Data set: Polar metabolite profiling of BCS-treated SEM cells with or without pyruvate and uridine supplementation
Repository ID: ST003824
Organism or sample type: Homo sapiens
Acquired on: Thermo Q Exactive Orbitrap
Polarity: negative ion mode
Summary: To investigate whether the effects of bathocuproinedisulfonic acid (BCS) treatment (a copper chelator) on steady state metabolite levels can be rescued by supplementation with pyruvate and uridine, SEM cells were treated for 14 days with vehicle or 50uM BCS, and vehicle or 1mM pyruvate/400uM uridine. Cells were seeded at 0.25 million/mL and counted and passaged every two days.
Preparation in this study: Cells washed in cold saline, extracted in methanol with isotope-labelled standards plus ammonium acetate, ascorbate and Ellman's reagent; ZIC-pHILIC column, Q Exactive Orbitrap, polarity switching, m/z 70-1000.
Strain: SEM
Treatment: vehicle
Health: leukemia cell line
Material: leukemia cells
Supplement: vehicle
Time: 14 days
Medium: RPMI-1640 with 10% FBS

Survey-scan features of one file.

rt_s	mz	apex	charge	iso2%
538	406.008	2.9e6	-	-
538	175.041	1.7e6	-	-
538	374.041	1.7e6	-	-
540	394.965	1.7e7	1	10
540	124.007	1.1e7	-	-
540	175.085	7.6e6	-	-
540	257.981	1.7e6	-	-
540	306.985	1.5e6	1	9
541	175.017	2.5e7	-	-
541	175.087	8.8e6	-	-
541	175.014	6.6e6	-	-
541	300.039	6.1e6	1	2
541	174.017	5.5e6	-	-
541	71.014	3.8e6	-	-
543	175.009	4.9e6	-	-
543	175.039	3.8e6	-	-
544	87.009	2.0e7	-	-
544	229.976	1.3e6	-	-
546	175.025	3.3e9	1	1
546	115.003	8.0e7	1	-
546	113.024	5.5e6	-	-
546	86.000	2.2e6	-	-
547	351.057	8.6e7	-	-
547	112.988	2.2e6	-	-
549	174.963	1.1e7	-	-
549	85.029	1.9e6	-	-
549	393.013	1.3e6	1	-
549	253.002	1.3e6	-	-
550	175.033	2.8e7	-	-
550	352.060	1.3e7	1	-
550	99.009	3.0e6	-	-
550	101.024	1.9e6	-	-
552	175.085	1.1e7	1	-
552	175.037	4.9e6	-	-
552	71.014	3.4e6	-	-
552	83.014	1.3e6	-	-
552	131.035	1.3e6	-	-
553	127.004	8.6e6	-	-
553	145.062	3.0e6	-	-
555	175.017	2.2e7	-	-
555	331.072	4.6e6	-	-
556	175.018	1.7e7	-	-
556	99.009	2.6e6	-	-
556	375.003	2.5e6	-	-
556	838.140	2.0e6	1	-
557	373.039	5.8e6	-	-
557	174.964	8.6e6	-	-
559	394.965	1.3e7	-	-
559	396.961	1.4e6	-	-
560	111.009	3.2e6	-	-
560	174.958	1.7e6	-	-
562	175.088	4.8e6	-	-
562	135.030	4.6e6	-	-
565	394.965	1.9e7	1	9
565	306.985	1.7e6	1	9
565	406.009	5.9e6	1	3
565	229.976	2.5e6	1	5
566	573.031	1.7e6	1	9
566	182.009	1.8e6	-	-
568	385.062	3.9e6	1	-
568	135.030	3.9e6	-	-
568	138.020	3.7e6	1	-
568	393.048	2.5e6	-	-
568	391.032	1.7e6	-	-
568	309.019	1.5e6	1	4
568	396.998	1.5e6	1	3
571	91.022	1.3e6	-	-
574	367.052	9.6e6	1	-
575	375.038	4.2e6	1	-
578	146.046	7.4e7	1	1
578	128.035	1.0e7	1	-
578	152.060	1.4e6	-	-
578	102.056	1.3e6	1	-
579	277.943	2.7e6	1	9
580	111.009	1.8e6	-	-
580	214.048	1.7e6	1	-
586	174.041	1.2e7	1	1
589	96.969	6.1e6	-	-
589	182.059	5.1e6	1	1
589	244.059	3.2e6	1	2
589	132.030	2.9e6	1	-
589	137.041	1.3e6	-	-
596	503.054	2.1e7	1	9
596	304.061	7.6e6	1	4
596	506.058	3.6e6	1	9
599	171.006	2.9e6	1	-
599	96.970	1.7e6	-	-
602	101.024	2.3e6	1	-
605	409.043	1.4e7	-	-
605	408.047	3.5e6	-	-
605	426.057	2.9e6	-	-
605	428.057	1.6e6	-	-
607	191.020	4.2e7	1	1
607	147.030	3.6e7	1	1
607	129.019	2.6e7	1	1
607	209.030	1.6e7	1	2
607	401.057	6.4e6	1	4
607	111.009	5.0e6	1	-
607	419.068	4.9e6	1	4
607	383.047	4.0e6	-	-
607	165.040	3.9e6	1	-
607	101.024	2.4e6	-	-
608	391.033	5.0e6	1	-
608	410.047	1.8e6	1	3
608	427.054	1.1e7	-	-
608	87.009	1.0e7	1	-
608	99.009	3.4e6	-	-
610	426.022	3.5e6	1	3
610	117.019	2.7e6	1	-
614	606.074	6.4e6	1	6
614	94.980	3.8e6	-	-
614	138.020	2.0e6	-	-
617	425.038	1.6e6	-	-
617	245.971	1.6e6	1	5
622	145.014	3.2e6	1	-
622	101.024	1.9e6	-	-
622	407.027	1.3e6	-	-
623	163.025	3.7e6	1	1
623	207.015	3.1e6	1	-
623	75.009	2.7e6	1	-
638	173.009	3.1e6	1	3
638	115.004	2.3e6	-	-
638	135.030	2.2e6	-	-
641	179.056	1.6e7	1	1
643	133.014	3.1e7	1	1
643	115.004	3.1e6	1	-
646	96.970	1.4e6	-	-
651	91.022	1.5e6	-	-
660	135.030	7.2e7	1	1
660	423.022	5.0e7	1	4
660	207.015	1.6e7	1	2
660	422.026	1.3e7	-	-
661	75.009	1.3e6	-	-
664	263.475	2.1e6	2	-
666	505.988	1.2e7	1	3
666	527.957	3.7e6	1	15
666	565.049	3.6e6	1	5
670	136.033	1.5e6	-	-
675	132.030	1.6e6	1	-
677	175.036	1.6e6	1	4
680	91.022	1.4e6	-	-
701	313.004	1.3e6	1	3
703	165.040	6.0e6	1	1
703	88.988	3.3e6	-	-
703	209.030	3.0e6	1	2
709	88.988	9.5e6	1	1
720	409.043	1.4e6	1	5
720	123.999	1.3e6	-	-
721	96.960	2.1e6	-	-
724	482.961	3.2e6	1	3
724	91.022	1.6e6	-	-
726	154.014	5.3e6	1	1
726	216.015	1.9e6	1	-
726	124.016	1.3e6	1	-
732	191.020	1.4e7	1	1
740	197.976	2.1e6	-	-
741	197.987	4.5e8	1	4
741	153.997	9.8e7	1	4
741	123.999	1.3e7	1	-
741	106.996	8.5e6	1	8
741	213.981	5.6e6	-	-
741	152.989	4.8e6	1	11
741	108.004	2.7e6	-	-
741	151.994	2.7e6	1	28
741	110.991	1.4e6	-	-
743	197.977	3.0e6	-	-
743	197.979	2.4e6	-	-
743	122.991	1.8e6	-	-
746	169.992	2.0e6	-	-
746	129.019	1.8e6	-	-
750	129.019	2.3e6	1	-
750	173.009	2.0e6	-	-
759	94.981	2.4e6	-	-
769	198.004	1.4e6	1	-
772	216.015	3.4e6	-	-
818	94.981	2.3e6	-	-
821	91.022	1.4e6	-	-
823	320.062	1.1e7	1	2
823	302.052	5.4e6	1	2
848	173.104	2.6e6	1	-
848	94.981	2.2e6	-	-
910	94.981	2.2e6	-	-
919	410.960	1.1e7	1	7
943	94.981	2.0e6	-	-
993	94.981	2.0e6	-	-
1015	94.981	1.9e6	-	-
1035	94.981	1.9e6	-	-
1055	91.022	1.3e6	-	-
1066	94.980	2.4e6	-	-
1070	94.980	2.3e6	-	-
1072	100.985	1.0e7	-	-
1075	270.942	3.1e6	-	-
1075	310.935	2.6e6	-	-
1075	416.899	1.9e6	-	-
1075	314.900	1.5e6	-	-
1076	665.780	3.8e6	-	-
1076	612.799	1.5e7	-	-
1076	166.957	1.2e7	-	-
1076	312.914	2.2e6	-	-
1076	376.907	2.1e6	1	-
1076	348.387	1.6e6	2	-
1076	80.012	1.3e6	-	-
1076	96.988	1.3e6	-	-
1077	401.370	1.5e6	-	-
1078	506.832	1.5e7	1	3
1078	268.924	1.4e7	-	-
1078	718.764	7.4e6	-	-
1078	930.693	5.2e6	1	-
1078	559.815	3.9e6	1	-
1078	738.759	3.7e6	1	-
1078	791.743	2.7e6	1	-
1078	579.811	1.7e6	-	-
1078	758.758	1.3e6	1	-
1079	228.932	7.5e7	-	-
1079	400.868	5.2e7	1	-
1079	294.903	4.8e7	1	2
1079	334.896	4.7e7	1	-
1079	440.860	2.3e7	1	-
1079	347.886	1.8e7	-	-
1079	367.882	1.5e7	-	-
1079	685.779	3.8e6	1	-
1079	652.791	2.1e6	-	-
1079	824.729	1.0e7	1	5
1079	546.824	9.3e6	1	-
1079	632.795	3.6e6	-	-
1079	771.748	3.5e6	-	-
1079	204.971	2.6e6	1	-
1079	184.968	1.8e6	-	-
1079	877.713	1.7e6	-	-
1079	368.384	1.6e6	-	-
1079	613.802	1.5e6	-	-
1079	453.850	1.4e6	-	-
1081	122.967	3.6e7	-	-
1081	100.985	1.1e7	-	-
1081	140.978	2.7e6	-	-
1081	844.728	2.0e6	-	-
1081	229.935	1.8e6	-	-
1081	897.708	1.5e6	-	-
1082	162.960	6.3e7	-	-
1082	188.939	3.9e7	1	-
1082	206.950	2.3e6	1	-
1082	145.983	1.8e6	-	-
1082	144.975	1.3e6	-	-
1085	202.953	1.4e6	-	-
1091	94.981	2.2e6	-	-
1101	416.842	1.4e6	1	5
1101	310.877	2.4e6	1	5
1101	350.870	1.6e6	1	-
1103	244.906	3.4e6	-	-
1104	204.913	5.0e6	1	7
1104	178.934	1.5e6	-	-
1107	138.941	2.9e6	-	-
1107	260.879	2.0e6	1	14
1107	182.931	1.5e6	1	7
1110	220.887	4.4e6	1	13
1112	72.970	1.8e6	-	-
1112	276.853	1.4e6	1	22
1115	236.861	3.5e6	1	21
1115	160.949	1.9e6	-	-
1115	95.986	1.3e6	1	-
1117	116.959	6.2e6	1	8
1117	198.905	1.3e6	1	15
1170	94.981	1.6e6	-	-
1176	94.981	1.5e6	-	-
